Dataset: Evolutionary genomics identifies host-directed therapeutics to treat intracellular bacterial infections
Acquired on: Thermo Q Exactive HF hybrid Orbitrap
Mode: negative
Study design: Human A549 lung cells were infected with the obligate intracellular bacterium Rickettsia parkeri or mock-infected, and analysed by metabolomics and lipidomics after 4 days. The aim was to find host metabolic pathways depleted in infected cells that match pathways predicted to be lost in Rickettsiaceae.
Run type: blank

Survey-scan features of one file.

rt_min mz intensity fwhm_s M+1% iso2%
1.87 183.0330 7.6e4 9 - -
1.87 216.9371 4.9e4 12 - -
1.87 371.0146 4.9e4 6 - -
1.88 122.8939 4.8e5 33 - -
1.88 63.9925 4.1e5 27 - -
1.88 163.9287 2.1e5 35 - -
1.88 379.8655 2.1e5 26 - -
1.88 249.9219 2.0e5 24 - -
1.88 249.8921 1.6e5 26 - -
1.88 216.8832 1.5e5 27 - -
1.88 246.9273 1.2e5 15 - -
1.88 60.9752 1.1e5 27 - -
1.88 60.9761 8.2e4 28 - -
1.88 218.8812 6.1e4 14 - -
1.89 88.0040 6.3e4 27 - -
1.89 101.9337 5.5e4 3 - -
1.89 104.0254 5.3e4 10 - -
1.89 237.8860 5.2e4 21 - -
1.89 191.9321 4.9e4 4 - -
1.89 152.9967 4.6e4 5 - -
1.89 146.9334 4.6e4 10 - -
1.90 169.0869 5.6e4 26 - -
1.90 146.9233 5.1e4 2 - -
1.91 91.0050 1.8e5 8 - -
1.91 209.9189 9.5e4 11 - -
1.91 61.4742 5.3e4 28 - -
1.91 301.0838 5.1e4 5 - -
1.91 137.0243 7.7e4 5 - -
1.93 214.8200 1.3e5 4 - -
1.93 193.9105 3.0e5 28 - -
1.93 96.9601 9.7e4 8 - -
1.93 197.9105 7.0e4 14 - -
1.93 363.8760 5.7e4 10 - -
1.93 365.8494 5.4e4 5 - -
1.93 305.0227 5.3e4 3 - -
1.93 226.0542 5.1e4 7 - -
1.93 61.4749 4.6e4 16 - -
1.94 238.0882 5.4e5 11 14 -
1.94 241.8760 1.4e5 13 - -
1.94 222.9135 1.2e5 20 - -
1.94 104.9280 9.4e4 18 - -
1.94 247.8990 8.3e4 16 - -
1.94 316.9092 7.8e4 27 - -
1.94 319.8888 7.6e4 20 - -
1.94 246.8640 7.5e4 16 - -
1.94 279.0067 6.1e4 12 - -
1.94 237.0822 6.0e4 11 - -
1.94 391.0017 5.5e4 15 - -
1.94 389.0053 4.8e4 5 - -
1.95 196.9106 2.1e5 8 - -
1.95 241.8802 1.6e5 28 - -
1.95 214.9394 1.5e5 13 - -
1.95 197.9059 6.7e4 28 - -
1.95 123.0086 5.6e4 13 - -
1.95 405.0169 5.1e4 15 - -
1.95 325.0099 4.7e4 4 - -
1.97 241.9641 4.0e5 3 - -
1.97 87.0087 3.4e5 18 - -
1.97 243.8307 1.1e5 11 - -
1.97 214.9350 8.7e4 2 - -
1.97 243.9655 7.9e4 2 - -
1.97 166.8916 7.7e4 15 - -
1.97 165.0226 5.7e4 5 - -
1.98 250.9198 6.0e4 18 - -
2.00 207.0121 3.0e5 4 - -
2.00 298.9957 6.2e4 5 - -
2.00 146.9624 5.5e4 4 - -
2.00 261.8750 5.0e4 27 - -
2.00 82.9719 7.1e4 15 - -
2.00 214.0709 5.1e4 11 - -
2.01 243.9695 1.1e5 4 - -
2.01 234.8559 9.4e4 15 - -
2.01 264.9915 9.0e4 15 - -
2.01 407.8607 7.7e4 10 - -
2.01 130.0872 5.4e4 7 - -
2.01 336.9932 5.2e4 3 - -
2.01 216.9360 4.7e4 4 - -
2.02 260.8971 7.9e4 28 - -
2.02 288.9117 7.1e4 27 - -
2.02 310.8599 5.9e4 7 - -
2.02 353.0048 5.1e4 2 - -
2.02 243.8257 5.8e4 2 - -
2.02 146.9984 5.5e4 26 - -
2.02 219.0871 5.0e4 11 - -
2.03 241.8259 4.3e5 3 - -
2.03 201.0769 8.1e4 7 - -
2.03 380.8663 6.8e4 24 - -
2.04 165.0191 5.3e4 9 - -
2.04 239.9724 4.8e4 17 - -
2.04 323.9534 4.9e4 4 - -
2.04 114.0195 4.6e4 9 - -
2.05 241.9680 6.5e5 3 - -
2.05 214.8920 7.9e4 6 - -
2.05 195.9114 5.1e4 4 - -
2.05 193.0093 4.9e4 6 - -
2.05 289.0113 4.8e4 4 - -
2.06 82.0047 1.7e5 6 - -
2.06 161.8845 9.1e4 14 - -
2.06 91.0001 9.1e4 2 - -
2.06 382.8396 9.0e4 19 - -
2.06 345.9118 5.7e4 8 - -
2.06 315.0079 5.2e4 4 - -
2.06 148.9701 5.0e4 9 - -
2.06 221.0465 5.1e5 5 - -
2.06 157.0446 3.6e5 7 - -
2.06 160.0467 1.3e5 5 - -
2.06 146.9332 5.3e4 19 - -
2.06 242.9624 5.1e4 3 - -
2.07 241.9641 3.7e5 5 - -
2.07 156.0384 1.5e5 7 - -
2.07 320.8896 8.4e4 3 - -
2.07 195.9535 8.1e4 9 - -
2.07 91.0074 7.6e4 3 - -
2.07 220.0402 7.6e4 7 - -
2.07 339.9621 6.8e4 5 - -
2.07 326.9890 6.6e4 22 - -
2.07 101.0607 5.5e4 9 - -
2.08 337.9616 1.8e5 6 - -
2.08 372.9305 1.1e5 6 - -
2.08 399.9494 8.1e4 7 - -
2.08 250.8918 6.4e4 16 - -
2.09 159.0543 1.0e5 6 - -
2.09 101.9337 5.7e4 10 - -
2.10 186.9056 1.3e5 21 - -
2.10 146.0539 1.1e5 7 - -
2.10 188.9038 6.5e4 25 - -
2.10 233.0044 6.0e4 11 - -
2.10 159.0074 5.6e4 4 - -
2.10 276.8676 5.7e5 17 - -
2.10 199.8050 4.3e5 6 - -
2.10 226.8241 2.3e5 10 - -
2.10 91.0050 1.9e5 7 - -
2.10 253.8428 1.2e5 8 - -
2.10 233.8784 9.1e4 18 - -
2.10 131.0349 9.0e4 2 - -
2.10 113.9888 7.9e4 2 - -
2.10 193.0869 7.1e4 6 - -
2.10 240.8418 6.8e4 12 - -
2.10 318.8925 6.6e4 4 - -
2.10 138.0196 6.5e4 4 - -
2.10 239.8354 6.2e4 9 - -
2.10 90.0277 6.2e4 8 - -
2.10 214.0709 6.0e4 7 - -
2.10 179.8404 5.9e4 8 - -
2.10 368.9994 5.9e4 7 - -
2.10 181.8374 5.2e4 3 - -
2.11 251.8458 6.4e5 10 - -
2.11 110.9757 3.4e5 29 - -
2.11 134.8946 1.9e5 22 - -
2.11 248.8937 1.6e5 12 - -
2.11 201.8020 8.9e4 2 - -
2.11 247.8533 7.3e4 10 - -
2.11 136.8916 7.3e4 14 - -
2.12 315.9302 1.3e5 20 - -
2.12 214.9355 1.2e5 6 - -
2.12 243.9664 9.2e4 6 - -
2.12 162.9137 6.6e4 3 - -
2.12 268.9855 5.6e4 12 - -
2.12 387.0259 5.3e4 8 - -
2.12 241.8272 6.3e5 2 - -
2.12 247.8922 5.0e5 28 - -
2.12 303.8868 2.1e5 26 - -
2.12 62.9853 2.0e5 26 - -
2.12 246.8951 1.7e5 27 - -
2.12 278.8650 1.7e5 18 - -
2.12 259.8774 1.6e5 26 - -
2.12 214.8206 1.2e5 2 - -
2.12 197.0427 9.1e4 8 - -
2.12 316.9208 7.2e4 18 - -
2.12 265.0112 6.6e4 7 - -
2.12 325.1846 6.4e4 11 - -
2.12 356.9990 6.4e4 14 - -
2.12 220.8343 5.6e4 2 - -
2.12 286.8350 5.6e4 2 - -
2.12 279.0071 5.4e4 3 - -
2.12 205.0094 4.9e4 5 - -
2.13 231.9428 2.3e5 27 - -
2.13 241.9219 1.2e5 28 - -
2.13 221.8745 7.5e4 28 - -
2.13 296.9979 7.1e4 26 - -
2.13 137.0244 4.8e4 62 - -
2.14 241.9713 5.0e5 3 - -
2.14 334.8838 6.7e4 7 - -
2.15 161.9135 4.4e5 26 - -
2.15 162.9398 2.7e5 28 - -
2.15 90.9875 2.4e5 9 - -
2.15 401.0060 5.3e4 10 - -
2.15 254.2296 5.2e4 8 - -
2.16 243.8300 1.1e5 9 - -
2.16 194.9058 9.9e4 12 - -
2.16 244.9035 5.8e4 26 - -
2.16 266.9126 5.4e4 3 - -
2.16 104.9280 7.6e4 14 - -
2.16 223.8721 6.0e4 22 - -
2.16 90.9989 5.6e4 5 - -
2.17 273.8834 1.3e5 27 - -
2.17 241.8759 1.1e5 14 - -
2.18 311.8570 2.1e5 28 - -
2.18 159.8867 1.8e5 9 - -
2.18 232.8588 1.0e5 26 - -
2.18 195.8556 6.8e4 11 - -
2.18 218.8814 5.2e4 8 - -
2.18 129.9757 1.1e5 32 - -
2.18 148.9701 4.8e4 9 - -
2.19 163.8973 6.4e4 16 - -
2.21 309.8601 5.5e5 28 7 -
2.21 241.8337 4.1e5 3 - -
2.21 180.0335 2.6e5 7 - -
2.21 243.9715 9.0e4 10 - -
2.21 114.0196 5.3e4 3 - -
2.21 91.0198 2.3e5 7 - -
2.21 247.0007 9.1e4 8 - -
2.22 241.8270 3.8e5 2 - -
2.22 233.0042 7.1e4 22 - -
2.22 123.0087 6.2e4 12 - -
2.22 243.8274 6.0e4 3 - -
2.23 437.0232 5.2e4 4 - -
2.23 282.8410 2.4e5 12 - -
2.23 214.9384 1.3e5 12 - -
2.23 213.8833 7.8e4 5 - -
2.23 263.8896 5.2e4 9 - -
2.23 215.8685 4.7e4 20 - -
2.23 337.0111 4.6e4 7 - -
2.24 214.8904 7.1e4 3 - -
2.25 214.8204 1.2e5 4 - -
2.25 205.0093 5.4e4 7 - -
2.25 370.8391 5.4e4 10 - -
2.25 284.8379 1.8e5 21 - -
2.25 214.8680 6.7e4 3 - -
2.25 214.8920 6.5e4 4 - -
2.25 341.8363 6.5e4 7 - -
2.25 261.8924 6.0e4 8 - -
2.25 112.9634 5.3e4 16 - -
2.26 103.0401 2.7e5 24 - -
2.26 366.8572 7.7e4 8 - -
2.26 91.0001 6.8e4 5 - -
2.26 218.8762 5.0e4 5 - -
2.26 159.0662 4.8e4 11 - -
2.27 299.8662 6.2e4 13 - -
2.27 175.0974 5.9e4 7 - -
2.27 113.0076 5.2e4 13 - -
2.27 283.0012 4.8e4 13 - -
2.27 275.9060 4.6e4 7 - -
2.29 191.8550 3.2e5 10 - -
2.29 185.8656 2.1e5 10 - -
2.29 297.8692 6.4e4 11 - -
2.29 253.8269 4.7e4 12 - -
2.30 141.8679 2.6e5 11 - -
2.30 199.8867 8.0e4 8 - -
2.30 191.9320 7.3e4 19 - -
2.30 90.0277 5.4e4 15 - -
2.30 197.8898 2.7e5 8 - -
2.30 143.8650 1.6e5 11 - -
2.30 265.8773 8.3e4 8 - -
2.30 146.9234 7.8e4 29 - -
2.30 256.8221 5.4e4 13 - -
2.30 153.8999 5.2e4 8 - -
2.31 259.8162 2.4e5 13 - -
2.31 140.9860 2.2e5 11 - -
2.31 315.8334 9.2e4 9 - -
2.31 188.8615 8.1e4 9 - -
2.31 221.8423 5.3e4 6 - -
2.31 258.8190 5.0e4 14 - -
2.32 188.9332 1.4e5 38 - -
2.32 119.9469 7.4e4 10 - -
2.33 144.0665 1.2e5 13 - -
2.33 219.8453 6.8e4 14 - -
2.33 386.8413 6.3e4 9 - -
2.33 182.8965 7.3e4 13 - -
2.35 172.0154 5.8e4 9 - -
2.35 136.9097 9.8e4 14 - -
2.35 336.8588 8.0e4 14 - -
2.35 240.9109 1.7e5 22 - -
2.35 258.9159 7.7e4 11 - -
2.35 61.9797 5.8e4 5 - -
2.36 180.8996 2.4e5 16 - -
2.37 170.8708 1.0e5 10 - -
2.37 172.8678 5.9e4 12 - -
2.37 349.8671 4.8e4 10 - -
2.37 157.0506 9.0e4 13 - -
2.37 317.8303 6.5e4 11 - -
2.37 203.0925 4.8e4 16 - -
2.38 192.9286 1.1e5 40 - -
2.38 136.8630 1.4e5 38 - -
2.38 126.8809 5.7e4 9 - -
2.38 299.9191 5.3e4 13 - -
2.40 193.8155 6.5e4 10 - -
2.41 140.9860 2.1e5 34 - -
2.41 268.0600 1.3e5 11 - -
2.41 265.8504 7.2e4 19 - -
2.41 144.9432 7.1e4 27 - -
2.41 112.9888 6.6e4 4 - -
2.41 117.9286 5.0e4 37 - -
2.42 194.9242 4.8e4 23 - -
2.42 201.8020 1.2e5 19 - -
2.42 403.9352 5.7e4 8 - -
2.42 285.9086 4.9e4 18 - -
2.43 310.9521 1.1e5 37 - -
2.43 169.0176 8.0e4 11 - -
2.43 133.0119 5.2e4 3 - -
2.43 287.0129 4.7e4 6 - -
2.44 346.0029 9.0e4 12 - -
2.44 221.9028 7.1e4 19 - -
2.44 405.9324 4.9e4 8 - -
2.44 335.9741 1.1e5 12 - -
2.44 246.0780 9.4e4 12 - -
2.45 183.0721 1.0e5 2 - -
2.46 134.0141 9.9e4 4 - -
2.46 272.9790 6.9e4 25 - -
2.46 301.8261 5.9e4 10 - -
2.46 132.0154 5.4e4 3 - -
2.46 320.9810 5.7e4 32 - -
2.46 185.0891 4.6e4 3 - -
2.47 318.9837 1.7e5 41 - -
2.47 339.8383 6.5e4 19 - -
2.47 371.0152 6.4e4 43 - -
2.47 308.9551 1.7e5 39 - -
2.48 129.9363 5.0e4 29 - -
2.49 134.0141 1.4e5 2 - -
2.49 263.8524 7.5e4 10 - -
2.49 135.0106 6.6e5 5 - -
2.49 104.0208 3.2e5 3 - -
2.49 299.8292 5.9e4 10 - -
2.50 147.0662 1.1e5 10 - -
2.50 243.0379 5.1e4 27 - -
2.51 134.0141 1.8e5 2 - -
2.51 94.9950 4.9e5 21 - -
2.51 133.0120 2.9e5 4 - -
2.51 183.0727 1.6e5 6 - -
2.51 91.0003 8.6e4 10 - -
2.51 113.0073 7.1e4 15 - -
2.52 241.0410 1.5e5 20 - -
2.52 187.0612 1.0e5 9 - -
2.52 166.8332 4.9e4 26 - -
2.53 87.0088 3.2e5 37 - -
2.53 183.0381 2.9e5 3 - -
2.53 149.0029 6.4e4 55 - -
2.56 134.0142 2.4e5 4 - -
2.57 132.0156 2.4e5 5 - -
2.57 126.9358 7.2e4 11 - -
2.57 128.9329 4.9e4 7 - -
2.60 205.8397 8.7e4 16 - -
2.61 238.9123 8.0e4 22 - -
2.61 228.8842 4.8e4 25 - -
2.62 183.0730 1.3e5 11 - -
2.63 183.1300 2.2e5 3 - -
2.64 325.0110 6.0e4 36 - -
2.64 221.8518 5.3e4 19 - -
2.67 91.0195 2.4e5 14 - -
2.67 91.0003 7.9e4 5 - -
2.67 113.0243 5.6e4 22 - -
2.68 113.0077 8.4e4 10 - -
2.69 207.9945 6.0e4 25 - -
2.70 191.0138 9.3e4 40 - -
2.70 208.9909 7.7e4 24 - -
2.70 169.8339 6.4e4 21 - -
2.70 223.8488 5.8e4 20 - -
2.70 332.9987 5.3e4 29 - -
2.71 183.1275 3.3e5 16 - -
2.71 315.0281 5.4e4 5 - -
2.71 205.0197 5.1e4 4 - -
2.71 179.0144 2.9e5 39 - -
2.71 229.8820 7.5e4 11 - -
2.71 356.9994 7.0e4 34 - -
2.71 367.0032 5.4e4 9 - -
2.72 220.0295 1.6e5 5 - -
2.72 276.9917 1.3e5 49 - -
2.72 289.0115 6.5e4 33 - -
2.72 336.9930 6.2e4 5 - -
2.72 185.0892 6.1e4 11 - -
2.72 423.0078 6.0e4 21 - -
2.72 231.8790 5.2e4 17 - -
2.72 455.0143 5.1e4 34 - -
2.73 162.9823 1.9e5 122 - -
2.73 222.9999 6.5e4 18 - -
2.73 141.9944 4.8e4 15 - -
2.73 231.0062 4.7e4 41 - -
2.73 87.0088 2.6e5 5 - -
2.73 87.0451 7.2e4 11 - -
2.73 317.0064 5.1e4 20 - -
2.74 183.1298 2.8e5 3 - -
2.74 178.0181 2.3e5 31 - -
2.74 107.0129 1.1e5 57 - -
2.74 104.0249 4.8e4 4 - -
2.76 168.0128 8.8e4 24 - -
2.76 238.0375 5.6e4 30 - -
2.76 160.0470 9.5e4 7 - -
2.76 145.0313 7.4e4 10 - -
2.76 132.0383 6.9e4 15 - -
2.76 232.0488 5.5e4 11 - -
2.76 239.0208 5.4e4 6 - -
2.76 183.0982 5.2e4 13 - -
2.78 191.0732 9.7e4 6 - -
2.78 249.0574 7.1e4 8 - -
2.78 149.0298 6.7e4 17 - -
2.78 152.9968 5.3e4 47 - -
2.78 183.0355 3.7e5 13 - -
2.78 204.0539 3.1e5 9 - -
2.78 194.9885 2.3e5 129 - -
2.78 233.0453 7.4e4 9 - -
